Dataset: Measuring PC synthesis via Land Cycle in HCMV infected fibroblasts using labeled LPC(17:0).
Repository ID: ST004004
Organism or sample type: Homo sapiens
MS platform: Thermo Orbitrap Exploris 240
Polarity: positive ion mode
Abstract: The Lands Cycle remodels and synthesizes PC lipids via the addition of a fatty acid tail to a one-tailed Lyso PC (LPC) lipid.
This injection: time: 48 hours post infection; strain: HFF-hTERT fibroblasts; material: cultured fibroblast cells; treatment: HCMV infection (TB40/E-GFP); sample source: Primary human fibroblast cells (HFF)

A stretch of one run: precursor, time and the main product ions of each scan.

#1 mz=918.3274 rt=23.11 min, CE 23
202.089:100 233.057:47 289.841:48 304.323:48 595.603:47

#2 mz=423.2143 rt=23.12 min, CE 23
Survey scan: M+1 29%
148.156:5 158.088:6 228.967:9 269.049:6 330.000:6 358.769:6 371.753:7 423.213:100

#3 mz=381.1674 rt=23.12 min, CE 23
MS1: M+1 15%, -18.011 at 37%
71.035:5 88.035:6 130.075:6 228.970:8 381.167:100

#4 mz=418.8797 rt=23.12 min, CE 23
60.992:79 119.050:88 142.016:83 228.971:100 262.761:73 397.224:72

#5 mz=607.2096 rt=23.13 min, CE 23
73.748:77 74.615:70 97.240:65 142.624:72 144.738:78 160.713:83 255.159:72 355.967:86 359.979:100

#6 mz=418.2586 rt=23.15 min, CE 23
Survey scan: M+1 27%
149.955:91 156.867:94 193.986:88 225.204:100 337.400:90 368.310:86

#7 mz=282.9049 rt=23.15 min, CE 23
54.060:100 143.169:96 173.172:89 183.027:86

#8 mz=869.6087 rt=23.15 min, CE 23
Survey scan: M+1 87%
91.085:15 132.062:17 145.019:21 202.078:100 215.099:21 279.721:22 332.666:18 708.541:64 869.612:29

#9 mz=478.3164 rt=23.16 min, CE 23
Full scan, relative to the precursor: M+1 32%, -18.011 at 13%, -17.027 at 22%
70.902:15 180.124:16 202.078:100 228.967:22 235.163:17 353.868:18 357.840:17 384.737:16 391.762:16

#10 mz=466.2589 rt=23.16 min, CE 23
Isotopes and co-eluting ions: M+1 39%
107.050:19 202.077:100 203.082:27 228.970:26 241.083:20 282.923:20 298.239:22 300.722:21

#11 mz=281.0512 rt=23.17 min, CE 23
66.096:17 88.978:24 202.078:100 204.228:18 281.051:43

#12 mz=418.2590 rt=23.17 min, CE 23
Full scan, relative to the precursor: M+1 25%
89.088:17 113.967:18 116.116:17 202.078:100 216.121:19 395.401:18 410.154:18

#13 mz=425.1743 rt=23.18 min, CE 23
55.955:19 118.037:19 149.030:20 162.098:24 202.078:88 237.888:22 374.020:23 425.175:100

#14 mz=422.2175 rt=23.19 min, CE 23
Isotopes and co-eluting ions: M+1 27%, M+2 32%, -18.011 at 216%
51.043:18 115.042:16 167.916:17 202.078:100 203.085:15 228.968:22

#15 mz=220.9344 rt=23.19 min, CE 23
86.072:17 90.977:73 137.895:17 159.907:18 202.078:100 210.269:18

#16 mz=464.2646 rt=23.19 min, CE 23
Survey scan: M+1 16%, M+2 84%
202.077:100 203.081:22 207.009:17 208.758:20 240.780:18 288.303:20

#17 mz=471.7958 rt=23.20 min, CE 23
64.920:51 125.166:42 202.089:100 249.778:44 255.110:48 270.136:44

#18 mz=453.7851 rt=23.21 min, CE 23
125.085:70 216.890:74 450.306:100

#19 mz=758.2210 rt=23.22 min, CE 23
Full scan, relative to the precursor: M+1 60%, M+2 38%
149.045:11 167.056:11 221.084:12 225.043:13 228.961:9 239.095:22 281.051:40 299.061:100 355.069:35 359.028:41 415.036:39 429.088:64 503.107:58 758.220:8

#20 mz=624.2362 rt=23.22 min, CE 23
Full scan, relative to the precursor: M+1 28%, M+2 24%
77.928:86 104.955:78 146.819:100 267.875:68 281.749:85 380.338:89

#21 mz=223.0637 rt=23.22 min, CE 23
85.019:40 89.127:28 154.000:31 169.992:34 173.847:30 223.064:100

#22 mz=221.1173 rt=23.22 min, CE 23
71.054:6 72.931:6 75.888:7 90.977:28 99.114:7 196.092:5 221.117:100

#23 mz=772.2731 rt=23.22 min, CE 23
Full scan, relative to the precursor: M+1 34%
80.948:100 88.978:80 89.991:70 390.124:66 509.487:64 600.355:67 643.974:87 657.107:69

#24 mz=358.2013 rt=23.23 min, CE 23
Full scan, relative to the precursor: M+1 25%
63.110:89 63.264:95 68.661:84 72.134:92 75.013:89 86.584:89 116.788:100 143.384:87 263.542:84

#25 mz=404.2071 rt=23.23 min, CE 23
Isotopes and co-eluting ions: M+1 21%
88.978:83 209.068:87 210.848:94 220.058:91 252.993:100 297.286:81 336.835:87 365.718:78

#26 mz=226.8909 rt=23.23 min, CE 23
56.188:95 109.211:77 110.124:76 194.643:100

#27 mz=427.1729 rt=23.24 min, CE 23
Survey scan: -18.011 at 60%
77.049:17 388.676:15 405.229:17 427.173:100

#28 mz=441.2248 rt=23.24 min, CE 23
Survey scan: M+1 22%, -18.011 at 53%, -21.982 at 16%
55.050:3 68.013:3 80.887:3 135.874:3 202.066:6 441.224:100

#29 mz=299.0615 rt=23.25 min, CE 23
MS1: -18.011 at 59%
74.897:50 188.226:55 225.127:100 228.969:94

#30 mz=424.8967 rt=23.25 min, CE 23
202.089:100 252.917:49 387.303:52

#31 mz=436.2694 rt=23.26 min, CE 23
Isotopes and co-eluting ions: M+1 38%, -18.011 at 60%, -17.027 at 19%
91.078:59 100.889:70 118.938:61 228.960:100 228.972:96 274.286:64 295.751:67 322.800:69 375.848:69 378.902:73 401.275:57

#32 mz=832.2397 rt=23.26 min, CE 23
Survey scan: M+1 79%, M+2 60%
155.941:9 221.085:17 239.095:16 281.053:15 299.063:21 345.340:7 355.070:100 415.037:12 429.090:12 606.510:8 717.216:9

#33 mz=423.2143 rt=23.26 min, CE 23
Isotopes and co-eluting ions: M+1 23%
58.067:84 193.820:80 227.857:78 294.845:75 306.322:88 338.367:88 356.848:86 420.955:100

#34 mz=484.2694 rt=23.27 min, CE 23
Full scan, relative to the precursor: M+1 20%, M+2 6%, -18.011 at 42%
187.913:32 228.966:39 279.817:25 279.836:31 319.004:27 480.107:27 484.275:100

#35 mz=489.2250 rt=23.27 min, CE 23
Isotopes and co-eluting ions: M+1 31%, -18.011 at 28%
67.909:5 120.875:5 142.110:4 154.060:5 228.960:4 296.112:5 360.398:5 369.378:4 406.228:4 489.225:100

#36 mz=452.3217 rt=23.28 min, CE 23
59.073:61 88.978:66 108.131:53 129.857:52 150.052:59 157.942:54 202.089:100 236.061:58 333.384:52 394.952:68

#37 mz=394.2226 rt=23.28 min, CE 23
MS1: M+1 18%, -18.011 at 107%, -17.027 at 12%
55.064:60 127.165:62 202.089:100 300.713:73

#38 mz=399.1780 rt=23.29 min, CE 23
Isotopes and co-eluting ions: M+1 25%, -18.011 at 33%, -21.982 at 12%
56.894:2 109.907:2 186.230:2 194.178:2 208.822:2 260.953:3 309.792:2 311.041:2 339.775:2 344.854:2 399.177:100

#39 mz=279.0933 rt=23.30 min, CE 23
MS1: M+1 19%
57.946:4 82.956:4 85.094:4 201.825:4 202.089:9 228.207:4 228.965:6 279.093:100

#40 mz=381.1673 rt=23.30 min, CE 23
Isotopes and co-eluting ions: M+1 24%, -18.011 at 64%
56.954:5 73.932:5 79.885:5 80.936:5 190.061:5 211.212:5 228.964:9 246.885:5 310.123:5 381.167:100

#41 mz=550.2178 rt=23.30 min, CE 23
94.024:76 120.098:72 228.966:100 540.681:72

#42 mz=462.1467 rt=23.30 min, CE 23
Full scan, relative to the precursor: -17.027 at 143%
68.967:96 122.897:100 123.112:88 247.957:92

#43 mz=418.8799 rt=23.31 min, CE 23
202.089:100 210.841:53 218.204:54 253.135:47 412.418:57

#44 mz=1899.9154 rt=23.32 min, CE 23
154.245:95 165.317:99 222.357:88 305.955:93 330.884:90 420.126:89 669.982:91 1080.794:100

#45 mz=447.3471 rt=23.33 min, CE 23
95.931:100 216.048:99 228.238:89 266.102:99 299.880:88

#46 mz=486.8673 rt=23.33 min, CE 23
168.802:81 189.979:89 258.226:100 268.064:91 292.929:84 446.834:94 481.027:95

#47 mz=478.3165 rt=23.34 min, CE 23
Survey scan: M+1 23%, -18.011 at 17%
53.938:47 124.041:57 189.067:43 202.066:100 228.962:58 289.025:48 430.348:59

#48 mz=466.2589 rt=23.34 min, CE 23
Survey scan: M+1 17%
91.129:50 101.040:48 130.977:53 135.068:54 202.089:100 228.965:85 265.240:53 303.968:52

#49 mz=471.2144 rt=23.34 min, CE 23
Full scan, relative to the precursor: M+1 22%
50.905:14 54.061:13 92.065:16 111.140:15 153.036:14 202.089:32 344.233:13 418.373:16 446.964:15 471.214:100

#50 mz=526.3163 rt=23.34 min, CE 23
55.909:88 103.057:98 260.931:100 312.185:93 453.928:99 468.473:86

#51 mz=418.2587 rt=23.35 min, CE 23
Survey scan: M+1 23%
50.470:55 57.279:64 69.628:57 85.843:52 86.171:48 88.376:49 126.803:53 163.661:53 202.089:100 220.040:46 275.781:51

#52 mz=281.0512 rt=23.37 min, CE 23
50.385:43 51.097:40 53.552:45 53.582:39 73.940:45 75.486:45 91.467:40 128.252:46 167.513:46 228.962:100 281.051:67

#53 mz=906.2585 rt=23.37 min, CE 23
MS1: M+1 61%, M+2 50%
127.873:53 136.021:60 174.837:52 202.089:100 429.413:64 430.090:78 546.841:60 621.617:63 714.854:56

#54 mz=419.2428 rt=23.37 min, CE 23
87.006:84 163.956:91 291.997:84 334.037:93 346.905:89 350.893:86 360.422:100

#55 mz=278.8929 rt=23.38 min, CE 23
50.928:44 215.163:42 228.964:100

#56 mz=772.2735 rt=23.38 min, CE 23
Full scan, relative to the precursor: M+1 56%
123.014:54 179.200:56 183.941:53 202.089:100 362.892:50 461.009:54 508.901:54 581.653:52 668.653:56 713.232:57 752.840:56

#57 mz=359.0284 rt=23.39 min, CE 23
80.001:95 156.137:98 169.802:92 203.071:97 255.980:100

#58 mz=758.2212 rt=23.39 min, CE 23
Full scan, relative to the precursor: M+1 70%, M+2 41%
149.045:12 221.084:10 225.044:10 228.963:7 239.096:20 281.051:33 295.103:11 299.062:100 341.019:12 355.070:50 359.029:32 415.036:30 429.088:66 503.107:43

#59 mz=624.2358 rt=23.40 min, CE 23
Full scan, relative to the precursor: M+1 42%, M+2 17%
75.081:78 76.560:75 77.821:76 78.333:72 106.381:78 114.397:90 158.238:80 160.342:80 194.239:80 233.593:100 288.397:85 511.920:78

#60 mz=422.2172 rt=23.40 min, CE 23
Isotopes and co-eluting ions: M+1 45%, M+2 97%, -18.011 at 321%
60.591:57 68.750:54 85.469:57 102.510:49 105.168:60 109.367:53 117.286:67 131.285:58 202.089:100 228.973:61 294.877:58

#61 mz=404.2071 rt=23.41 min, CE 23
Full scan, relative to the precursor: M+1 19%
56.071:49 88.979:62 95.927:49 117.928:49 202.089:100 213.788:54 284.043:50 289.876:58

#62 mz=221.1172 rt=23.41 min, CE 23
66.905:6 90.977:29 94.020:6 129.119:6 216.190:6 221.117:100

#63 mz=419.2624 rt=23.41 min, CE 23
52.021:18 85.001:20 151.020:19 199.233:19 202.078:100 314.279:19

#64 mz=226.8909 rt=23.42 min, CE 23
152.000:16 202.078:100 205.110:16

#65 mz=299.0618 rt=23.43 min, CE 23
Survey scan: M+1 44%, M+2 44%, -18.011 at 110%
202.078:100 203.082:18 225.127:39 234.786:16 252.722:17 269.891:17 299.063:18

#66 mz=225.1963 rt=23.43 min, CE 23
77.020:11 202.078:78 225.196:100

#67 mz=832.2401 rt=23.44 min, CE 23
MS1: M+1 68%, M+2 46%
89.877:8 149.045:10 193.894:8 197.873:8 202.068:8 202.077:42 221.084:20 239.096:10 281.052:17 299.062:35 355.070:100 415.038:26 429.089:21 518.975:8

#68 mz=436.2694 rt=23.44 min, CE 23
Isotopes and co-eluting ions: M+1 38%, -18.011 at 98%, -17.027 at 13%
61.994:13 88.978:19 89.992:13 202.078:100 233.931:15 280.284:14

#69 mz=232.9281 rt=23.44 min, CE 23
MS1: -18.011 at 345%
77.036:26 89.033:25 110.078:22 202.078:100

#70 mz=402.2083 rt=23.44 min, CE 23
53.937:22 90.070:19 98.928:22 118.918:19 137.818:21 168.085:19 181.837:20 194.216:19 197.006:25 202.077:100 377.975:25

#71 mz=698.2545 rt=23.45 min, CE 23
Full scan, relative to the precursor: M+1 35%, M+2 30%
174.139:18 202.078:100 228.970:23 260.193:19 372.842:16 417.836:19 437.377:22 468.976:22 556.851:20 603.409:20 624.365:18 667.830:20

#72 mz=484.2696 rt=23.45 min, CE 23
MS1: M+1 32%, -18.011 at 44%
55.025:14 73.965:16 127.848:15 202.077:100 203.083:17 228.970:20 237.290:17 242.106:19 328.881:16 376.844:17 409.040:16 484.275:27

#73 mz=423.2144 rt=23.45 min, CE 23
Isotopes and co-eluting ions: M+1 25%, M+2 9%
62.901:5 67.975:5 79.947:5 202.078:31 344.044:5 423.214:100

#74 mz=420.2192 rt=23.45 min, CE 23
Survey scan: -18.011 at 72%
87.079:17 161.827:16 202.078:100 394.076:22

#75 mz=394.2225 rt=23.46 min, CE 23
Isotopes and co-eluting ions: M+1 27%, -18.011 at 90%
58.039:68 88.978:100 101.068:78 101.877:76 123.085:75 272.084:80 294.920:83

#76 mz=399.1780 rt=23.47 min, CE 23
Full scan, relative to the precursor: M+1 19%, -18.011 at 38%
73.007:2 82.894:2 273.255:2 343.762:2 348.937:2 399.178:100

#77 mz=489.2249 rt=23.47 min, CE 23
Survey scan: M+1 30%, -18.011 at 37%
125.913:5 209.140:5 305.266:5 309.918:6 321.969:5 489.224:100

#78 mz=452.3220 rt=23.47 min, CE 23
51.528:100 51.789:85 59.064:77 65.642:79 72.447:77 85.282:83 100.129:69 191.469:93 292.157:88

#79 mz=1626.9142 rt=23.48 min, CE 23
178.164:75 228.965:98 242.073:75 328.666:85 435.287:98 468.103:99 544.612:78 561.111:79 592.014:82 595.609:83 737.306:100 1394.166:99

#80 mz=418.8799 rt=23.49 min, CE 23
54.993:49 73.036:48 122.857:44 143.037:49 228.963:100 385.090:52

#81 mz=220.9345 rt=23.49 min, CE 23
90.977:100 142.860:22 169.039:20

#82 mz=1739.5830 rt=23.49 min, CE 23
196.151:97 229.619:95 238.333:92 398.857:100 1675.594:97

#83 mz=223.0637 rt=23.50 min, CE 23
55.231:24 57.195:19 62.741:18 99.340:24 100.323:20 214.393:21 223.064:100

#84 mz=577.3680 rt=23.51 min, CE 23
76.088:66 80.051:54 86.033:55 113.953:55 264.065:57 355.071:100 391.787:55 418.437:59 501.861:60 514.392:65 514.438:69

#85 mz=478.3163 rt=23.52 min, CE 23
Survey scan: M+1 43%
75.932:51 130.981:48 159.119:55 202.089:100 228.972:62 273.320:50 338.664:56 389.966:52

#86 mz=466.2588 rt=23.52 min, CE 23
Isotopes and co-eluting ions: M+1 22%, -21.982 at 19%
135.983:20 166.124:17 202.089:32 228.967:100 259.812:19 333.935:18

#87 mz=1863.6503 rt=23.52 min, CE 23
178.952:28 228.968:100 279.610:24 366.243:23 480.270:29 498.786:24 582.564:27 624.411:27 673.965:27 838.815:25 859.180:28 916.874:26 999.195:32 1702.979:29

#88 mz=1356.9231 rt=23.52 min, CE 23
202.089:100 226.010:59 447.469:59 624.402:59 764.166:63

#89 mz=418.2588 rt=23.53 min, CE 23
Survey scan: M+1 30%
53.374:96 56.516:94 71.452:84 77.599:100 78.385:92 81.409:76 97.187:92 103.628:92 305.074:90

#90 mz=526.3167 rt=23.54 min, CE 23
88.979:45 110.887:47 127.886:41 137.098:47 202.089:100 257.892:45

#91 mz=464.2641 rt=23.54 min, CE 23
103.137:92 156.086:88 281.125:100 308.897:84 365.176:91 424.236:97 437.384:96
